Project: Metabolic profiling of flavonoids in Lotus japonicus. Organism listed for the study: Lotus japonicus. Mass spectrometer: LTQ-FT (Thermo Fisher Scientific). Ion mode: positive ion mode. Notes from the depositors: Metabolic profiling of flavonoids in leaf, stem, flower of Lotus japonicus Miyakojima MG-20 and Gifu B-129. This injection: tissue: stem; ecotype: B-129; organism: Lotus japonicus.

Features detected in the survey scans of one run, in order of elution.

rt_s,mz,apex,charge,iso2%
2338,294.5937,1.3e4,2,-
2338,645.1579,1.1e4,-,-
2338,312.1120,1.0e4,2,-
2338,710.1421,8.9e3,1,-
2339,1142.4276,3.0e4,1,19
2339,536.2234,2.3e4,1,-
2339,861.1784,1.5e4,1,-
2339,581.1206,1.4e4,-,-
2340,1054.4328,3.0e4,1,18
2340,718.2525,2.3e4,-,-
2340,1059.3885,2.3e4,1,-
2340,259.6040,1.8e4,2,-
2340,853.1839,1.8e4,1,-
2340,541.1787,1.7e4,1,-
2341,343.1751,2.0e4,-,-
2341,1091.3251,1.3e4,-,-
2341,682.2798,1.1e4,-,-
2341,268.1170,1.1e4,2,-
2342,573.1266,1.3e4,1,-
2342,635.1969,1.1e4,1,-
2343,1239.3930,1.0e4,1,-
2343,719.2564,8.9e3,-,-
2344,1217.4112,3.7e4,1,33
2344,1244.3833,1.6e4,1,-
2344,268.1181,9.4e3,-,-
2345,271.1878,3.0e4,1,-
2345,235.1803,2.5e4,1,-
2345,259.6050,1.0e4,-,-
2346,875.2574,3.5e4,1,17
2346,426.6386,1.5e4,2,-
2346,540.9468,1.1e4,-,-
2346,335.1458,9.9e3,2,-
2347,433.1128,1.3e4,-,-
2347,317.6276,9.7e3,2,-
2348,503.2097,3.0e4,1,-
2348,249.2059,2.2e4,-,-
2348,463.2172,1.7e4,-,-
2348,707.1841,1.2e4,-,-
2348,993.5053,1.2e4,-,-
2348,1012.4469,1.0e4,-,-
2348,670.2755,1.6e4,1,-
2348,715.1783,1.1e4,-,-
2348,335.1464,1.0e4,2,-
2348,1097.4139,1.0e4,1,-
2348,330.1707,9.6e3,-,-
2350,652.2808,2.7e4,1,-
2350,536.2635,2.1e4,1,-
2350,878.3071,1.5e4,-,-
2350,547.1808,1.2e4,-,-
2351,291.0974,2.1e4,-,-
2351,657.2363,1.2e4,-,-
2352,761.2260,9.0e3,-,-
2353,271.1879,2.8e4,1,-
2353,756.2707,2.4e4,1,-
2354,721.2333,2.7e4,1,-
2356,554.1868,1.0e4,-,-
2357,249.2059,2.2e4,-,-
2357,720.2684,1.6e4,1,-
2357,733.2064,9.0e3,-,-
2358,721.2165,2.3e4,1,-
2358,1333.5857,1.8e4,1,-
2358,920.3545,1.3e4,-,-
2358,222.4316,1.2e4,3,-
2358,652.4136,1.2e4,-,-
2358,670.2341,1.1e4,1,-
2358,683.2924,1.0e4,-,-
2359,333.6459,3.3e4,2,-
2359,729.2108,2.5e4,1,46
2359,222.4345,1.9e4,3,-
2359,505.7394,1.5e4,2,-
2359,534.7379,1.4e4,2,-
2359,222.4332,1.4e4,3,-
2359,1307.5005,1.2e4,1,-
2359,692.4369,9.4e3,-,-
2360,885.3175,3.7e4,1,20
2360,533.1290,3.2e4,1,-
2360,551.1032,3.2e4,1,-
2360,329.8303,3.1e4,3,-
2360,635.2713,2.8e4,1,-
2360,329.8335,2.8e4,3,-
2360,329.8363,2.7e4,3,-
2360,1323.4723,2.5e4,1,29
2360,309.9976,2.2e4,-,-
2360,1011.4407,2.2e4,1,-
2360,791.4213,1.9e4,1,-
2360,647.3789,1.9e4,-,-
2360,629.3686,1.8e4,-,-
2360,1331.4665,1.6e4,1,61
2360,847.3689,1.5e4,2,-
2360,471.3390,1.5e4,1,-
2360,330.1644,1.4e4,-,-
2360,247.3739,1.3e4,-,-
2360,1103.7012,1.1e4,-,-
2360,316.7012,8.8e3,2,-
2360,1484.2399,8.7e3,-,-
2361,651.4104,3.0e4,-,-
2361,809.4319,2.1e4,-,-
2361,1008.4678,1.4e4,2,-
2361,971.4839,1.3e4,-,-
2361,1097.4142,1.3e4,-,-
